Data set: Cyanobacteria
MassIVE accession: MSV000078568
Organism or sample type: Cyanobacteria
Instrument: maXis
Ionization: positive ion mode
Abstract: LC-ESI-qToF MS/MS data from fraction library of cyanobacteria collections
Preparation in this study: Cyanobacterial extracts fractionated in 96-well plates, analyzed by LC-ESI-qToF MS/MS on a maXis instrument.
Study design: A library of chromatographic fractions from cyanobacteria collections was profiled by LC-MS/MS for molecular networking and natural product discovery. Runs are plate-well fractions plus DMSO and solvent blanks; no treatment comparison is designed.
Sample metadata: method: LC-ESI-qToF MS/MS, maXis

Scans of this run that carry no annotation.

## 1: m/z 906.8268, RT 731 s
226.9836 [999]
634.9689 [564]
770.9736 [420]
702.9648 [244]
430.9771 [238]
294.9854 [220]
703.9670 [198]
903.7153 [198]
498.9755 [186]
362.9842 [182]
625.3618 [146]
566.9676 [138]
158.9859 [132]
838.9546 [130]
227.9938 [118]
638.5618 [114]
903.9837 [114]
135.1457 [106]

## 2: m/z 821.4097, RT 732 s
685.5375 [999]
686.5418 [431]
226.9865 [165]
687.5445 [133]
688.5524 [87]
162.1326 [82]
702.9943 [58]
242.9610 [55]
157.1207 [52]
687.6220 [52]
430.9942 [51]
157.0084 [50]
536.6693 [50]
304.9234 [47]
515.9684 [47]
305.1772 [46]
158.1253 [45]
759.0955 [45]

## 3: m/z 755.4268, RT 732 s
711.4879 [999]
712.4910 [569]
710.4910 [358]
685.5385 [245]
713.4924 [199]
686.5397 [198]
695.4485 [69]
687.5472 [60]
753.5332 [48]
709.4872 [39]
694.4532 [32]
752.5244 [32]
714.4999 [28]
698.5552 [28]
655.4080 [22]
751.5309 [22]
264.3116 [22]
726.5818 [20]

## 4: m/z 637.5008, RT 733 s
362.9810 [999]
226.9852 [844]
430.9788 [723]
279.2357 [485]
381.3512 [306]
158.9888 [194]
227.9862 [168]
294.9843 [130]
536.6519 [120]
498.9748 [118]
364.9802 [110]
382.3622 [102]
280.2379 [96]
431.9862 [93]
635.4174 [81]
141.9866 [71]
227.0705 [67]
363.9785 [66]

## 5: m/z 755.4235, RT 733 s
711.4868 [999]
712.4894 [542]
710.4882 [358]
713.4904 [187]
686.5400 [154]
685.5372 [147]
696.4553 [49]
752.5116 [46]
687.5375 [45]
695.4541 [43]
698.5555 [42]
656.4089 [36]
714.4944 [35]
709.4908 [30]
655.4260 [27]
694.4556 [24]
753.5367 [22]

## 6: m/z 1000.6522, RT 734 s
869.5563 [999]
591.2589 [798]
870.5623 [639]
871.5711 [271]
592.2621 [252]
531.2446 [184]
1000.6472 [168]
158.9640 [151]
559.2378 [145]
430.9166 [138]
532.2411 [134]
685.4308 [116]
226.9501 [113]
466.5376 [111]
362.9260 [104]
560.2432 [96]
218.9205 [95]
590.2488 [95]

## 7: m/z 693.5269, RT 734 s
693.5258 [999]
226.9530 [160]
691.4636 [148]
690.6456 [133]
664.4673 [121]
690.7863 [108]
495.2653 [91]
295.9530 [89]
430.9258 [82]
608.4111 [82]
657.4334 [82]
294.9301 [78]
216.9223 [76]
311.2901 [76]
304.1426 [73]
485.1883 [73]
557.0615 [73]
218.9205 [71]

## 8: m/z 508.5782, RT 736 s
508.5789 [999]
256.2553 [136]
506.5618 [111]
270.3221 [100]
226.9620 [90]
430.9084 [90]
506.5181 [82]
179.0063 [80]
505.3313 [80]
144.9333 [77]
370.8940 [75]
184.8884 [73]
372.9745 [73]
437.1739 [73]
439.1446 [73]
464.5309 [71]
239.9274 [69]
256.9918 [69]

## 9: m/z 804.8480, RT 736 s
146.1172 [999]
226.9520 [359]
430.9175 [164]
498.8990 [130]
634.8668 [120]
711.3737 [86]
566.8933 [75]
499.9119 [68]
374.2979 [64]
685.4308 [64]
709.3770 [62]
100.1128 [60]
390.2640 [60]
228.9541 [56]
297.9936 [55]
158.9569 [52]
702.8717 [51]
672.9714 [50]

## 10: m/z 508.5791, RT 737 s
508.5780 [999]
270.3118 [150]
192.1456 [118]
226.9525 [88]
467.3474 [83]
135.0529 [75]
442.3016 [73]
438.1923 [72]
257.3068 [68]
257.2748 [65]
254.2829 [58]
304.8793 [58]
492.5041 [58]
506.5614 [55]
506.5183 [40]

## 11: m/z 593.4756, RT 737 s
279.1925 [999]
593.4692 [363]
494.5636 [286]
590.3914 [196]
280.1955 [169]
226.9510 [165]
430.9176 [163]
591.8792 [128]
590.4612 [125]
352.8264 [117]
267.2862 [114]
158.9702 [108]
551.9221 [106]
256.9557 [103]
379.9162 [103]
459.9674 [103]
362.9435 [99]
388.8445 [99]

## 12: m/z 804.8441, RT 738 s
146.1158 [999]
226.9493 [588]
709.3828 [134]
566.8867 [119]
430.9112 [101]
362.9254 [91]
147.1155 [81]
634.8784 [76]
802.5297 [68]
369.2079 [64]
498.9036 [64]
702.8615 [62]
362.9701 [61]
406.9472 [58]
801.4588 [57]
802.6481 [56]
100.1097 [52]
769.3703 [52]

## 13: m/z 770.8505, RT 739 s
226.9489 [999]
430.9127 [409]
158.9621 [354]
566.8897 [343]
498.8985 [316]
634.8826 [251]
362.9235 [235]
473.0714 [186]
499.9017 [172]
417.0074 [121]
549.0900 [111]
418.0165 [96]
431.9169 [86]
227.9494 [85]
529.1342 [71]
289.0922 [70]
106.9473 [69]
401.2216 [69]

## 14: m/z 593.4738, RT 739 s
279.1905 [999]
593.4737 [576]
280.1953 [402]
226.9487 [154]
282.3201 [141]
284.2966 [101]
316.1970 [101]
590.4826 [99]
309.3297 [92]
182.1911 [88]
253.8891 [86]
213.0691 [84]
589.3683 [84]
297.3432 [82]
338.2792 [82]
457.8268 [82]
337.2807 [80]
431.9151 [78]

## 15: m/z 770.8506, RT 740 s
226.9902 [999]
498.9868 [452]
158.9910 [420]
566.9886 [408]
430.9909 [327]
362.9877 [274]
473.1538 [193]
417.0777 [171]
634.9803 [162]
295.0057 [150]
499.9943 [126]
418.0872 [109]
369.2399 [95]
635.9973 [93]
90.9942 [87]
227.9955 [83]
268.3279 [83]
157.0147 [82]

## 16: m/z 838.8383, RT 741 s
227.0445 [999]
567.1250 [538]
703.1551 [340]
431.0904 [327]
635.1375 [326]
363.0731 [271]
499.1046 [206]
771.1725 [175]
295.0594 [136]
636.1418 [72]
159.0289 [71]
568.1210 [69]
704.1597 [68]
305.3053 [60]
228.0515 [52]
569.1263 [52]
585.6954 [49]
175.1064 [48]

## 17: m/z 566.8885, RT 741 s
227.0446 [999]
363.0761 [744]
295.0606 [427]
159.0292 [376]
431.0934 [289]
432.0980 [150]
228.0500 [149]
91.0130 [128]
107.0639 [86]
159.1820 [86]
564.5278 [86]
363.1249 [83]
511.7899 [78]
137.1135 [73]
157.0043 [73]
217.0176 [71]
159.1070 [69]
243.8877 [67]

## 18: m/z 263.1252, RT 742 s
261.2386 [999]
133.0162 [194]
205.2428 [160]
207.1925 [157]
219.9484 [149]
220.9652 [142]
234.0893 [138]
252.9780 [127]

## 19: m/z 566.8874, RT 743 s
363.0128 [999]
227.0044 [804]
431.0153 [689]
159.0000 [418]
295.0075 [308]
364.0125 [166]
564.7606 [83]
466.6528 [79]
499.0201 [72]
563.4343 [65]
432.0135 [60]
564.4388 [58]
298.9821 [53]
433.0067 [50]
299.2609 [47]
197.0205 [44]
212.1044 [44]
135.0807 [42]

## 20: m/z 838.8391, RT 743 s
227.0036 [999]
567.0204 [240]
431.0143 [238]
703.0256 [228]
158.9983 [201]
363.0088 [163]
499.0287 [141]
635.0245 [125]
295.0073 [92]
585.5919 [60]
771.0327 [59]
390.4621 [50]
634.6674 [50]
363.0646 [48]
457.4044 [46]
621.1550 [46]
90.9958 [45]
420.9486 [45]

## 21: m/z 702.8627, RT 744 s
226.9770 [999]
430.9630 [594]
362.9686 [381]
498.9537 [372]
566.9594 [314]
158.9809 [239]
634.9446 [116]
432.9676 [85]
363.9700 [79]
294.9728 [71]
227.9803 [69]
348.6861 [69]
321.2015 [57]
438.3450 [54]
592.3426 [54]
699.6152 [54]
345.1969 [52]
187.1687 [51]

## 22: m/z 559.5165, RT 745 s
557.5510 [999]
226.9756 [730]
430.9734 [429]
279.2289 [397]
557.7131 [359]
447.9697 [352]
556.4211 [333]
352.9417 [320]
158.9843 [301]
273.1754 [288]
371.2285 [288]
354.9297 [282]
294.9641 [269]
547.3450 [269]
284.9388 [256]
435.3455 [256]
489.9603 [256]
252.9026 [250]

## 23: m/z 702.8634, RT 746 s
226.9784 [999]
430.9673 [863]
158.9833 [520]
498.9620 [348]
362.9689 [318]
566.9534 [160]
634.9492 [134]
431.9614 [107]
228.9843 [101]
289.1317 [94]
243.9689 [93]
301.2061 [93]
153.1861 [89]
432.9711 [89]
636.9733 [85]
310.2373 [80]
90.9835 [78]
239.2630 [78]

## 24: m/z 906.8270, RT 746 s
226.9782 [999]
702.9513 [450]
770.9470 [399]
158.9822 [357]
634.9501 [295]
362.9722 [288]
498.9499 [244]
903.6738 [220]
430.9671 [187]
904.6790 [185]
537.3337 [141]
294.9804 [136]
566.3248 [122]
566.9551 [122]
228.9756 [119]
538.2850 [105]
839.9505 [101]
363.9716 [98]

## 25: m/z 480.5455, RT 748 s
478.5330 [999]
256.2646 [916]
441.2971 [819]
228.2334 [750]
254.2786 [708]
291.8222 [652]
441.1385 [611]
226.9568 [597]
257.2708 [597]
270.3234 [597]
464.4774 [583]
439.1276 [527]
276.9377 [486]

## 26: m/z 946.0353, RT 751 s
466.5361 [999]
467.5382 [465]
226.9511 [192]
468.5315 [96]
540.9131 [59]
612.7646 [59]
779.3725 [58]
430.9268 [55]
243.9402 [53]
278.2137 [52]
352.8894 [52]
441.3088 [52]
941.5646 [52]
336.9248 [51]
480.5037 [51]
522.6145 [51]
495.5686 [50]
606.8126 [50]

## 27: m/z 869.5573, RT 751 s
226.9511 [999]
498.9090 [293]
362.9247 [280]
430.9171 [225]
703.8734 [170]
566.8875 [145]
634.8823 [144]
420.8872 [127]
591.2549 [112]
294.9400 [110]
803.7759 [110]
431.9122 [104]
593.2767 [95]
702.8734 [91]
593.8845 [89]
729.8167 [89]
227.9498 [88]
533.2700 [88]
